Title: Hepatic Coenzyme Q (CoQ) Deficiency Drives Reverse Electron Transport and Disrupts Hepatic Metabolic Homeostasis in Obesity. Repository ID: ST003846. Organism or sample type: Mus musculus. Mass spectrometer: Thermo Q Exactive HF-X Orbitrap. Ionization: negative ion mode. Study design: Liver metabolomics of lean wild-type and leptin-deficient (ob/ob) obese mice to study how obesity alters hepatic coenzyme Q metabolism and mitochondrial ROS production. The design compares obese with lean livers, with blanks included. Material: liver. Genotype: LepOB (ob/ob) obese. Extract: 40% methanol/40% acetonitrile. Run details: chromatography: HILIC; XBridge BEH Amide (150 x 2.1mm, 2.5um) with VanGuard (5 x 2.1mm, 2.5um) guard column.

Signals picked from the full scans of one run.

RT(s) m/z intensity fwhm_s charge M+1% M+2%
64 182.922 4.0e4 42 - - -
64 195.906 3.6e4 37 - - -
64 236.953 3.3e4 52 - - -
64 174.955 3.0e4 64 - - -
64 346.929 2.9e4 37 - - -
64 404.971 2.9e4 70 - - -
64 270.943 2.4e4 68 - - -
64 96.978 2.3e4 66 - - -
64 304.918 1.8e4 68 - - -
64 100.986 1.7e4 68 - - -
65 256.996 1.4e5 71 - - -
65 374.992 1.3e5 71 - - -
65 381.009 8.9e4 61 - - -
65 338.999 8.4e4 68 - - -
65 332.982 5.2e4 69 - - -
65 143.916 3.8e4 11 - - -
65 362.960 3.5e4 62 - - -
65 421.002 3.2e4 60 - - -
65 114.934 2.5e4 24 - - -
65 132.896 2.2e4 9 - - -
65 135.971 2.0e4 63 - - -
65 135.929 2.0e4 68 - - -
65 496.988 1.8e4 16 - - -
65 162.960 1.7e4 65 - - -
65 492.962 1.7e4 16 - - -
65 182.989 1.6e4 51 - - -
65 486.974 1.5e4 35 - - -
66 112.923 1.7e5 69 - - -
66 673.507 1.7e5 5 1 45 -
66 339.233 1.6e5 4 - - -
66 725.538 1.6e5 8 1 54 -
66 158.911 1.2e5 8 - - -
66 817.505 1.1e5 4 - - -
66 723.522 1.1e5 5 1 46 -
66 647.490 9.8e4 5 - - -
66 361.202 8.6e4 7 - - -
66 867.516 8.4e4 4 - - -
66 671.490 8.2e4 5 - - -
66 114.921 8.0e4 66 - - -
66 117.929 7.2e4 12 - - -
66 701.538 6.5e4 7 1 70 -
66 309.223 6.4e4 7 - - -
66 160.908 4.9e4 64 - - -
66 114.920 4.9e4 68 - - -
66 562.958 4.1e4 4 - - -
66 181.917 4.0e4 34 - - -
66 637.505 3.5e4 7 - - -
66 635.488 2.3e4 9 - - -
66 126.905 2.2e4 11 - - -
66 398.954 2.0e4 37 - - -
66 207.927 1.9e4 27 - - -
66 270.926 1.8e4 36 - - -
66 283.029 1.8e4 20 - - -
66 96.970 1.6e4 7 - - -
68 293.180 1.7e5 4 - - -
68 339.200 1.3e5 4 - - -
68 223.020 1.1e5 66 - - -
68 412.967 1.1e5 4 - - -
68 298.979 1.0e5 4 - - -
68 368.977 9.2e4 7 - - -
68 105.961 8.7e4 7 - - -
68 417.322 8.5e4 8 - - -
68 91.022 4.6e4 5 - - -
68 205.160 4.3e4 8 - - -
68 771.521 3.8e4 12 - - -
68 242.176 3.7e4 8 - - -
68 314.078 3.6e4 5 - - -
68 456.996 3.2e4 62 - - -
68 727.554 3.2e4 5 - - -
68 214.833 2.8e4 12 - - -
68 297.047 2.8e4 7 - - -
68 423.185 2.5e4 5 - - -
68 134.837 1.9e4 31 - - -
68 352.213 1.8e4 12 - - -
68 98.907 1.8e4 25 - - -
68 96.976 1.7e4 8 - - -
68 168.030 1.6e4 9 - - -
69 317.176 1.9e5 4 - - -
69 475.343 1.6e5 5 - - -
69 235.091 1.1e5 5 - - -
69 112.040 1.0e5 7 - - -
69 178.816 5.8e4 65 - - -
69 596.526 5.8e4 7 1 33 -
69 208.935 4.6e4 8 - - -
69 176.818 4.3e4 71 - - -
69 703.554 3.7e4 10 - - -
69 305.023 3.7e4 69 - - -
69 267.091 3.1e4 9 - - -
69 148.907 2.7e4 12 - - -
69 202.988 2.6e4 64 - - -
69 198.954 2.3e4 68 - - -
69 215.015 2.2e4 12 - - -
69 375.996 2.0e4 9 - - -
69 463.013 1.9e4 39 - - -
69 428.932 1.8e4 39 - - -
69 264.161 1.6e4 16 - - -
70 223.029 1.8e5 8 - - -
70 332.990 8.3e4 7 - - -
70 240.059 7.8e4 8 - - -
70 151.040 7.0e4 4 - - -
